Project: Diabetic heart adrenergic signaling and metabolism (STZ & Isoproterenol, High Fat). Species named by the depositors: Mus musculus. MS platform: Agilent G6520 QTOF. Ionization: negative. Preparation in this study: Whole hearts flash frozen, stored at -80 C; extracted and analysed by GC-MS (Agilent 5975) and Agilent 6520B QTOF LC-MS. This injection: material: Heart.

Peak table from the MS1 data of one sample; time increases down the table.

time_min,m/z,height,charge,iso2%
2.18,531.236,8.1e2,-,-
2.18,877.947,7.8e2,-,-
2.18,411.262,7.2e2,-,-
2.18,886.606,6.9e2,1,-
2.18,573.238,6.6e2,-,-
2.18,1018.963,6.1e2,-,-
2.19,409.268,1.5e3,-,-
2.19,854.664,1.4e3,1,-
2.19,603.278,1.1e3,-,-
2.19,198.955,1.1e3,-,-
2.19,357.129,8.8e2,-,-
2.21,120.039,1.5e3,-,-
2.21,629.559,1.0e3,-,-
2.21,378.300,9.2e2,-,-
2.21,1164.260,6.9e2,1,99
2.21,319.303,6.2e2,-,-
2.21,448.323,6.1e2,-,-
2.23,249.041,1.4e3,-,-
2.23,310.312,1.4e3,-,-
2.23,427.172,1.2e3,-,-
2.23,613.899,9.4e2,-,-
2.23,114.935,7.5e2,-,-
2.23,288.064,7.1e2,-,-
2.23,131.035,7.0e2,-,-
2.23,527.263,6.6e2,-,-
2.23,461.189,6.6e2,-,-
2.24,414.110,1.4e3,-,-
2.24,515.274,1.1e3,-,-
2.24,938.992,9.9e2,-,-
2.24,691.977,9.5e2,-,-
2.24,401.158,9.0e2,-,-
2.24,745.924,7.5e2,-,-
2.24,387.149,6.1e2,-,-
2.26,501.211,1.5e3,-,-
2.26,653.455,1.1e3,-,-
2.26,739.606,1.0e3,1,-
2.26,191.057,8.3e2,-,-
2.26,755.547,7.7e2,-,-
2.26,132.903,7.1e2,-,-
2.26,683.512,6.8e2,-,-
